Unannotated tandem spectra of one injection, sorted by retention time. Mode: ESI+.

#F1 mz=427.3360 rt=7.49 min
138.067[12]
156.052[14]
158.160[18]
175.101[16]
301.210[12]
306.887[12]
311.294[11]
317.305[15]
377.168[21]
396.338[18]
407.089[20]
424.847[18]
425.282[11]
427.340[100]

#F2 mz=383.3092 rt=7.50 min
144.138[42]
185.103[40]
216.050[26]
241.877[25]
242.974[30]
282.270[17]
293.842[33]
295.260[35]
383.315[100]

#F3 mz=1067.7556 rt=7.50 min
119.087[19]
268.844[19]
294.942[20]
487.405[19]
537.398[56]
538.390[20]
543.381[18]
551.306[19]
551.418[27]
552.400[17]
553.368[100]
554.376[34]
562.688[19]
593.386[20]

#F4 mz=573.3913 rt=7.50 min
109.103[78]
143.020[89]
168.937[89]
201.173[84]
240.956[89]
284.280[91]
284.824[62]
337.247[84]
349.182[100]
371.174[76]
372.160[76]
409.138[78]
505.346[87]
571.527[69]

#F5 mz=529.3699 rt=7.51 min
107.969[20]
124.999[29]
135.028[15]
143.016[39]
144.024[17]
161.014[21]
199.132[21]
240.060[17]
287.193[23]
302.036[23]
342.254[19]
407.687[15]
525.849[39]
529.378[100]

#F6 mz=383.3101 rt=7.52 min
100.078[87]
123.141[80]
157.853[100]
160.890[22]
247.252[98]
259.153[78]
270.112[62]
324.327[62]
336.162[53]
350.161[89]
375.844[67]

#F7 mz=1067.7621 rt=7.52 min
226.954[43]
387.787[27]
389.714[27]
405.845[25]
537.400[33]
538.384[55]
539.392[33]
551.406[35]
552.382[25]
553.368[100]
554.368[69]
555.361[41]
555.394[44]
557.350[29]

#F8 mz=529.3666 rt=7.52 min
115.024[19]
143.012[36]
161.038[39]
297.281[15]
342.273[14]
384.993[13]
403.355[17]
425.294[16]
456.329[19]
482.392[16]
500.819[19]
513.391[17]
527.425[18]
529.371[100]

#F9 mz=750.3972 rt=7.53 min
177.090[20]
222.995[18]
241.103[19]
419.315[19]
473.156[20]
537.366[18]
575.350[20]
693.355[28]
709.379[100]
710.390[25]
711.388[58]
712.381[34]
714.400[19]
747.463[22]

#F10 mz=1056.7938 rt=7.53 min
537.396[98]
538.210[1]
538.399[100]
538.981[1]
539.397[60]
540.397[18]
541.404[4]

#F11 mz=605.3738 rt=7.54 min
95.087[10]
178.941[10]
260.799[9]
262.870[14]
334.777[9]
336.271[10]
372.179[9]
455.883[12]
471.314[9]
527.361[11]
537.394[100]
538.394[20]
545.420[11]
603.704[10]

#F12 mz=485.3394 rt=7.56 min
150.130[89]
156.040[100]
284.263[98]
309.130[15]
331.141[83]
341.228[65]
403.315[98]
480.850[37]
482.304[67]
482.807[54]

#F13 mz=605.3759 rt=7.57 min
120.988[15]
153.966[15]
179.010[14]
180.997[15]
252.883[13]
344.988[14]
509.228[19]
537.395[100]
538.397[42]
544.347[14]
557.422[13]
603.345[16]
603.394[20]
603.444[18]

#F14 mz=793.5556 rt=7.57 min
183.954[20]
226.126[19]
251.085[20]
279.162[18]
281.131[17]
329.221[27]
385.182[21]
480.331[20]
534.363[18]
537.395[31]
539.399[18]
607.559[18]
791.068[19]
793.564[100]

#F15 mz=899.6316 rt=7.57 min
143.015[10]
172.114[9]
195.186[13]
215.807[11]
251.299[9]
285.052[10]
335.830[10]
383.316[10]
385.239[17]
389.375[10]
537.397[100]
538.403[74]
539.402[21]
540.410[13]

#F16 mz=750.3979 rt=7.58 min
363.249[18]
387.238[17]
394.178[19]
394.312[17]
463.157[17]
537.392[21]
584.369[18]
693.332[23]
694.353[20]
709.375[100]
710.389[55]
711.378[61]
712.376[32]
748.536[18]

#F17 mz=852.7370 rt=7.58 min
101.062[37]
143.018[76]
144.022[32]
145.012[28]
153.162[29]
156.142[27]
161.027[47]
222.989[30]
294.942[29]
337.122[28]
339.286[28]
341.213[30]
537.402[100]
563.959[31]

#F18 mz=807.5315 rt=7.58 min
186.881[25]
204.069[38]
250.927[40]
295.093[31]
297.254[26]
311.303[27]
321.128[27]
441.302[29]
537.385[74]
539.407[49]
544.198[26]
600.359[42]
737.490[28]
807.542[100]

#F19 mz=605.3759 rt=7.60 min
128.959[29]
151.154[31]
247.994[25]
250.146[24]
333.126[27]
382.296[30]
419.841[33]
435.302[23]
537.392[100]
538.397[57]
543.387[27]
570.348[27]
603.328[24]
603.434[32]

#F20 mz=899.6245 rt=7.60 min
267.261[8]
341.151[7]
352.892[7]
371.109[7]
385.247[7]
386.190[10]
386.243[7]
387.027[10]
537.398[100]
538.400[49]
538.467[10]
539.404[24]
540.386[8]
617.312[7]

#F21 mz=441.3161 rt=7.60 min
134.001[29]
226.177[22]
240.912[19]
264.117[21]
266.887[22]
277.144[21]
298.281[20]
301.110[26]
311.293[25]
331.181[23]
331.895[19]
383.192[25]
413.329[23]
441.316[100]

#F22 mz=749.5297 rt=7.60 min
162.934[11]
245.197[12]
267.258[14]
321.271[12]
341.324[11]
385.219[13]
463.449[14]
488.215[12]
537.394[17]
653.317[12]
709.378[100]
710.385[33]
711.386[17]
747.449[12]

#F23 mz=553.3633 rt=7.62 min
148.984[24]
202.123[24]
207.916[21]
212.075[26]
284.831[40]
284.935[26]
311.291[29]
482.252[23]
486.294[21]
550.627[100]
551.359[40]
551.404[28]
551.636[49]
551.676[27]

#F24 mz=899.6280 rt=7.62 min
184.889[7]
240.217[5]
345.798[4]
353.809[4]
372.175[4]
385.238[6]
400.052[4]
415.683[5]
440.875[5]
537.028[4]
537.397[100]
538.403[61]
539.402[15]
540.411[9]

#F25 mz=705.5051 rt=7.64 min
146.984[12]
158.970[17]
247.916[13]
283.110[13]
357.088[13]
362.949[14]
372.855[13]
537.393[43]
538.378[13]
590.665[18]
591.377[13]
673.540[13]
703.498[29]
705.508[100]

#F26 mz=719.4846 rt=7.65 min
107.965[20]
173.077[22]
194.050[24]
226.959[24]
242.856[21]
360.334[24]
361.324[24]
385.241[23]
446.817[20]
507.756[24]
518.844[27]
538.405[22]
638.657[22]
719.492[100]

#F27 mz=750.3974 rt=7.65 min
147.119[14]
235.066[13]
240.951[16]
252.873[14]
348.877[14]
397.313[17]
398.159[14]
480.509[14]
578.356[14]
693.360[19]
694.349[22]
709.378[100]
710.382[29]
711.390[29]

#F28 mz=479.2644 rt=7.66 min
111.046[7]
114.056[10]
148.942[8]
164.100[9]
172.028[5]
278.983[11]
309.991[12]
391.326[6]
439.114[9]
442.256[11]
455.199[15]
472.196[6]
476.331[12]
479.268[100]

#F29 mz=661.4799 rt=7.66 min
187.115[10]
215.907[10]
250.187[8]
279.152[8]
331.207[12]
350.992[9]
370.802[11]
463.221[9]
472.347[8]
550.303[8]
601.438[10]
635.960[8]
652.829[10]
661.484[100]

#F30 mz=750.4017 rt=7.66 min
317.071[21]
387.219[39]
481.278[20]
537.402[21]
653.317[24]
679.457[19]
693.351[36]
694.357[23]
696.375[23]
706.718[19]
709.385[100]
710.373[41]
711.371[88]
712.388[21]

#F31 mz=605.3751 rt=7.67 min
162.942[34]
234.959[20]
265.964[26]
276.207[23]
284.982[27]
315.931[25]
369.203[20]
371.178[23]
517.367[27]
537.393[100]
538.410[34]
541.578[21]
582.913[23]
603.409[63]

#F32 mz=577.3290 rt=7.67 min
123.099[39]
159.877[40]
168.942[36]
184.892[33]
222.953[39]
236.206[38]
240.961[100]
242.960[79]
277.121[39]
337.751[38]
409.152[51]
419.298[35]
479.280[36]
577.329[66]

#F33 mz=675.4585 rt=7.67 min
218.974[23]
252.879[29]
259.092[22]
320.861[22]
356.141[21]
388.116[21]
469.134[25]
494.267[21]
537.391[95]
573.375[22]
589.911[23]
592.093[22]
628.653[21]
675.467[100]

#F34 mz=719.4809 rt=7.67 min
96.926[100]
175.151[70]
216.929[73]
231.098[71]
294.177[68]
303.179[73]
306.177[70]
357.134[71]
361.340[75]
369.267[80]
485.075[89]
486.352[75]
613.914[79]
658.460[70]

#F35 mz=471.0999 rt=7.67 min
116.054[100]
172.118[97]
173.119[43]
184.884[56]
238.930[51]
270.017[38]
286.025[54]
289.104[16]
329.246[36]
338.209[40]
401.223[49]
405.248[30]
444.863[42]
468.406[50]

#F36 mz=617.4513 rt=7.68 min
159.938[12]
168.938[13]
170.940[17]
222.954[15]
237.796[12]
240.962[65]
241.960[14]
242.963[44]
409.152[24]
410.151[13]
577.337[33]
578.340[13]
615.372[17]
617.460[100]

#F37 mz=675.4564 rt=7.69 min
172.928[14]
234.152[13]
401.211[15]
420.094[18]
430.292[13]
436.241[14]
536.998[17]
537.392[42]
538.398[22]
539.409[14]
600.404[17]
672.456[17]
673.435[13]
675.463[100]

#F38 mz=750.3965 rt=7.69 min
162.127[17]
186.952[18]
335.061[18]
403.083[18]
594.576[18]
632.441[21]
693.354[27]
694.596[20]
695.349[18]
709.378[100]
710.377[64]
710.438[19]
711.383[60]
712.397[56]

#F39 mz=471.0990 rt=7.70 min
108.096[23]
116.053[83]
117.063[24]
129.984[21]
142.934[22]
172.118[100]
173.127[21]
190.067[22]
269.037[25]
286.038[22]
293.062[24]
328.972[20]
417.251[34]
429.335[23]

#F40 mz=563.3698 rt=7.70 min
107.963[72]
158.963[68]
184.893[89]
251.732[66]
295.257[66]
297.882[64]
368.239[68]
397.762[70]
411.316[72]
465.327[70]
505.297[68]
532.327[77]
561.047[72]
561.398[100]

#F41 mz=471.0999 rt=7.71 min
116.054[32]
122.026[14]
128.143[20]
129.990[17]
140.079[21]
172.118[100]
183.183[21]
184.882[22]
208.083[15]
265.957[16]
268.000[16]
288.051[20]
312.302[17]
469.311[15]

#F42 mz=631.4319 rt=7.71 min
107.963[12]
114.073[15]
116.106[10]
158.967[16]
205.092[10]
215.065[12]
226.956[17]
251.096[17]
381.149[10]
520.777[12]
623.051[11]
628.425[15]
628.902[11]
631.430[100]

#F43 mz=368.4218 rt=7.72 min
105.079[24]
123.944[13]
135.940[15]
266.997[15]
267.222[13]
310.868[18]
326.130[19]
366.435[13]
368.424[100]

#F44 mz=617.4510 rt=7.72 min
158.970[28]
168.939[33]
186.947[36]
202.967[35]
237.112[30]
240.964[100]
242.962[65]
312.991[28]
409.149[42]
427.234[30]
577.330[41]
579.338[52]
615.578[34]
617.459[75]

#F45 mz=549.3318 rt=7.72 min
117.960[74]
145.065[75]
170.988[69]
179.069[95]
185.898[92]
225.074[72]
321.121[80]
357.115[85]
433.254[66]
437.217[77]
461.296[71]
481.282[69]
489.324[100]
490.248[75]

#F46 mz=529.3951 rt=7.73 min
105.000[92]
123.942[100]
143.018[69]
156.140[67]
161.065[69]
184.878[75]
189.114[71]
235.167[63]
259.916[90]
283.262[73]
296.880[65]
482.384[63]
484.370[58]
527.741[67]

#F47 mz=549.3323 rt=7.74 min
155.139[61]
161.059[100]
161.849[49]
184.889[50]
189.054[65]
201.077[52]
207.065[47]
209.078[61]
212.917[54]
225.077[73]
276.128[50]
298.347[48]
490.326[54]
547.328[49]

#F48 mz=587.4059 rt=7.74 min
163.089[100]
200.869[91]
283.264[79]
314.081[90]
329.265[78]
369.099[69]
400.148[83]
462.143[69]
476.765[79]
541.410[78]
583.884[69]
584.891[91]
585.265[88]
585.482[76]

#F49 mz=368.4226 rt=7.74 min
145.007[15]
180.026[17]
183.121[20]
184.890[16]
191.125[18]
231.055[15]
268.267[21]
283.275[22]
284.297[16]
302.718[14]
312.319[14]
321.089[16]
324.321[18]
368.425[100]

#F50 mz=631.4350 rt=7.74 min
158.963[57]
184.892[52]
225.035[60]
233.088[46]
247.149[52]
307.149[46]
436.395[55]
486.343[58]
565.146[65]
567.135[53]
572.394[48]
612.515[47]
628.953[61]
629.417[100]

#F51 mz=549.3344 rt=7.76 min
105.071[44]
161.061[40]
179.068[64]
189.055[42]
207.067[84]
225.075[79]
298.345[40]
433.245[66]
439.227[69]
489.321[84]
490.330[50]
547.326[40]
547.390[44]
549.341[100]

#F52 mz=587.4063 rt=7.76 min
125.099[28]
158.970[39]
184.890[33]
312.179[26]
315.193[27]
367.209[31]
385.182[28]
412.783[32]
434.095[26]
517.291[28]
518.319[45]
584.389[27]
585.526[35]
587.406[100]

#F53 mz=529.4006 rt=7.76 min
161.067[33]
166.054[31]
184.891[36]
205.042[41]
225.083[33]
263.985[36]
324.960[32]
342.254[42]
343.272[40]
348.376[36]
387.176[32]
482.392[35]
525.863[46]
529.408[100]

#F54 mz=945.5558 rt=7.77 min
116.098[10]
129.990[9]
172.120[9]
226.949[9]
227.078[18]
245.098[9]
428.105[12]
431.166[34]
432.166[13]
537.394[100]
538.393[44]
539.397[27]
831.612[11]
943.711[11]

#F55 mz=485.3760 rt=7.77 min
142.941[14]
145.960[14]
184.895[16]
224.883[9]
367.701[10]
371.052[11]
392.868[9]
400.056[15]
411.292[14]
448.237[9]
449.953[12]
455.288[11]
482.659[10]
485.383[100]

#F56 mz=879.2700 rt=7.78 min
116.054[31]
118.047[3]
128.143[8]
172.117[77]
173.120[10]
268.029[5]
270.023[6]
286.036[10]
288.038[6]
471.106[100]
472.108[31]
473.104[79]
474.106[16]
475.103[5]

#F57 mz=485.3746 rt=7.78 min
132.081[75]
143.039[29]
184.884[80]
206.047[84]
342.269[84]
385.212[47]
387.121[100]
400.311[63]
403.287[80]
415.955[100]
478.231[73]
481.269[45]
483.328[92]
483.398[57]

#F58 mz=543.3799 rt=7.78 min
141.129[80]
184.900[100]
205.162[61]
227.262[68]
268.225[57]
339.271[81]
358.274[65]
406.491[71]
419.694[61]
445.896[62]
465.172[58]
470.973[77]
506.277[61]
516.381[70]

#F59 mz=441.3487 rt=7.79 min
109.108[20]
207.088[14]
263.186[6]
280.241[20]
283.154[17]
309.281[18]
353.330[7]
357.156[14]
359.134[14]
367.007[12]
373.152[10]
388.238[14]
399.208[4]
441.354[100]

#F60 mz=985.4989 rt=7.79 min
119.968[21]
128.145[33]
172.118[68]
173.116[27]
286.033[25]
286.058[18]
327.242[21]
471.106[100]
472.119[50]
473.108[69]
474.110[29]
537.398[21]
934.628[19]
978.378[19]

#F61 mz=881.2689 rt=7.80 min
116.053[21]
118.048[8]
128.141[9]
172.116[68]
173.118[19]
174.113[10]
182.051[7]
226.950[7]
288.038[9]
471.106[100]
472.108[12]
473.103[75]
474.107[19]
475.099[22]

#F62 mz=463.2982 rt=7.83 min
126.978[38]
132.970[36]
137.082[56]
153.029[45]
221.141[46]
234.946[40]
251.141[38]
286.775[39]
349.178[27]
351.062[32]
351.172[69]
377.199[28]
461.312[36]
463.294[100]

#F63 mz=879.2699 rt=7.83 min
116.053[40]
148.127[10]
172.115[53]
173.061[10]
173.123[14]
208.076[11]
243.942[20]
268.020[11]
283.263[14]
286.036[11]
471.103[100]
472.105[39]
473.103[47]
474.105[23]

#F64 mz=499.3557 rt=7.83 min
116.055[16]
158.954[16]
158.964[13]
184.888[15]
197.089[15]
212.162[15]
237.096[12]
337.213[18]
347.280[16]
379.247[16]
408.197[17]
413.264[12]
431.299[21]
499.363[100]

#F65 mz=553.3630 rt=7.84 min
127.072[33]
167.076[46]
184.892[36]
188.143[31]
285.812[31]
299.358[42]
409.179[42]
517.471[31]
528.325[34]
546.006[42]
550.634[57]
551.362[43]
551.627[100]
553.367[37]

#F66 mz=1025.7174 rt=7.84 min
172.114[37]
192.031[48]
219.121[39]
226.956[100]
235.145[36]
242.856[40]
243.948[44]
333.096[49]
343.146[39]
418.882[43]
429.132[43]
450.391[46]
564.984[51]
596.819[40]

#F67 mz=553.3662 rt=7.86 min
111.037[26]
171.066[29]
184.070[28]
193.120[26]
193.186[29]
287.332[28]
298.352[40]
500.752[29]
548.194[27]
550.636[100]
551.152[28]
551.341[26]
551.371[32]
551.630[41]

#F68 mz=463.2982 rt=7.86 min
108.083[40]
185.887[28]
188.050[45]
191.067[26]
228.115[31]
270.259[30]
305.140[37]
313.195[37]
351.177[34]
383.316[34]
443.324[31]
461.274[32]
461.374[33]
463.300[100]

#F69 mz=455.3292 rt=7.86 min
144.957[58]
165.918[51]
184.896[100]
185.887[56]
205.918[58]
339.333[54]
341.048[63]
371.166[88]
385.146[58]
413.260[66]
415.265[53]
431.994[76]
435.231[58]
452.201[44]

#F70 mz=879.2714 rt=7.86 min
116.054[9]
129.140[9]
172.086[11]
172.120[40]
173.122[9]
174.115[10]
324.073[10]
402.931[10]
471.107[100]
472.107[13]
473.099[40]
474.104[9]
652.773[12]
842.482[9]

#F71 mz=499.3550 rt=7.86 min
105.073[29]
158.967[23]
172.109[20]
184.889[23]
218.968[24]
226.947[23]
257.106[21]
299.998[19]
345.776[19]
438.797[19]
472.260[28]
495.564[20]
497.378[21]
499.360[100]

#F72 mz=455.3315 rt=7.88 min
125.101[38]
131.043[28]
186.890[9]
194.203[38]
262.103[34]
302.102[26]
316.069[19]
366.107[29]
413.264[30]
416.109[28]
455.337[100]

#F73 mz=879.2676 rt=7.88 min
125.935[14]
129.985[16]
141.927[15]
172.114[100]
226.950[17]
302.088[15]
388.856[14]
453.171[15]
463.264[17]
471.103[76]
472.105[19]
473.103[83]
500.784[16]
506.224[14]

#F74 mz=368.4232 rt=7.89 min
112.137[12]
125.103[7]
184.890[17]
196.113[17]
218.871[13]
224.152[15]
283.271[17]
310.125[15]
310.321[17]
324.325[10]
328.113[16]
338.136[14]
361.101[14]
368.427[100]

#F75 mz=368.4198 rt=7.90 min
129.988[62]
164.991[100]
172.104[67]
185.884[58]
224.137[71]
268.286[40]
301.148[49]
321.174[58]
324.310[69]
328.965[51]
346.702[60]
351.163[80]
354.299[45]
357.416[58]

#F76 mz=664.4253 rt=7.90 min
144.082[100]
222.131[59]
252.882[72]
311.298[91]
312.299[62]
338.864[72]
377.938[74]
387.320[57]
522.773[61]
525.283[54]
541.402[56]
661.475[91]
662.457[92]
662.495[96]

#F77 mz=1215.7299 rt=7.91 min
107.965[28]
225.110[25]
267.974[22]
270.868[22]
274.915[22]
557.953[22]
613.756[23]
802.704[22]
814.742[24]
947.149[27]
1065.608[21]
1200.764[29]
1211.886[29]
1215.736[100]

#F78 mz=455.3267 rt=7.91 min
116.053[26]
172.018[60]
184.894[100]
185.892[51]
251.902[30]
257.183[48]
340.364[57]
360.315[27]
377.234[26]
408.242[44]
410.328[33]
438.259[42]
453.294[48]
455.333[49]

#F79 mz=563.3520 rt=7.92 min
107.965[22]
120.062[23]
133.062[32]
142.086[28]
151.073[23]
179.072[58]
197.085[89]
207.176[24]
208.137[25]
236.132[30]
239.097[30]
451.224[52]
560.387[100]
561.393[100]

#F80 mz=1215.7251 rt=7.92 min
243.958[38]
301.216[31]
311.939[33]
329.253[31]
373.136[32]
480.112[44]
537.380[73]
566.892[28]
568.457[28]
594.686[33]
644.804[28]
850.350[29]
1071.371[32]
1215.731[100]

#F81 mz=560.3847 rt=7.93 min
99.043[41]
151.078[59]
179.070[68]
184.881[38]
197.082[100]
208.841[36]
210.940[43]
236.117[40]
288.176[37]
321.100[36]
448.256[59]
502.714[48]
534.427[45]
558.373[62]

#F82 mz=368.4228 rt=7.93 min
139.054[16]
146.095[21]
182.072[21]
202.029[18]
225.911[8]
275.301[23]
307.128[23]
324.321[16]
327.180[19]
345.950[23]
346.064[5]
354.190[23]
368.424[100]

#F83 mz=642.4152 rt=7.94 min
133.090[6]
216.142[7]
216.914[8]
252.041[6]
255.236[9]
280.159[10]
283.261[8]
311.289[9]
331.203[7]
420.166[7]
488.839[6]
586.415[8]
598.400[7]
642.423[100]

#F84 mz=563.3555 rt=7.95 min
135.046[28]
152.085[29]
179.074[25]
182.120[30]
197.082[69]
227.214[32]
449.277[30]
451.230[30]
488.517[33]
504.321[27]
527.346[26]
560.292[25]
560.390[35]
561.396[100]

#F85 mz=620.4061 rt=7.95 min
144.081[7]
163.112[9]
169.925[7]
186.952[8]
273.208[8]
309.333[7]
311.299[8]
311.324[10]
348.137[8]
552.779[8]
578.361[9]
617.451[9]
618.409[7]
620.412[100]

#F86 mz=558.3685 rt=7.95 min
161.095[36]
179.077[49]
186.884[39]
193.067[36]
255.131[55]
276.114[42]
297.903[39]
386.228[58]
388.265[38]
389.250[45]
446.253[100]
447.259[58]
448.254[42]
556.354[40]

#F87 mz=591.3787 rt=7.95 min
122.098[32]
135.000[35]
143.101[28]
184.881[30]
222.092[24]
252.878[41]
310.304[27]
310.328[27]
371.174[26]
479.262[41]
487.273[32]
545.350[25]
589.423[50]
591.387[100]

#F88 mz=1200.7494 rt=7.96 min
186.231[59]
219.177[100]
302.177[66]
329.134[54]
397.258[58]
474.044[51]
538.400[58]
647.408[58]
767.781[61]
839.457[58]
900.604[53]
1077.791[51]
1138.568[53]
1197.732[52]

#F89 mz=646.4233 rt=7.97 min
101.973[23]
143.110[22]
216.142[33]
234.148[41]
280.152[31]
338.333[23]
414.258[39]
418.267[25]
474.283[39]
586.409[54]
587.406[30]
642.928[32]
643.425[31]
646.428[100]

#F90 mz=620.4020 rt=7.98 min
192.962[14]
219.180[26]
270.275[13]
286.940[13]
311.292[14]
314.066[13]
356.223[12]
372.890[12]
556.675[14]
609.572[16]
617.434[21]
617.474[14]
618.400[19]
620.411[100]

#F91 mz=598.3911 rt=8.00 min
179.002[5]
198.989[4]
316.066[4]
367.205[4]
387.175[4]
412.230[4]
419.209[4]
419.249[4]
427.246[4]
552.349[6]
553.388[5]
596.596[4]
596.873[5]
598.399[100]

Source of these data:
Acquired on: maXis
Study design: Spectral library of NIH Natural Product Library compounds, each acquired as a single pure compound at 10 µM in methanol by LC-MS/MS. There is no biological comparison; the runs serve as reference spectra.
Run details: method: Bruker maXis qTOF, positive ESI, C18 reversed phase LC-MS/MS; run type: standard; material: natural product library compound MLS000728602
Study: NIH Natural Products Library
MassIVE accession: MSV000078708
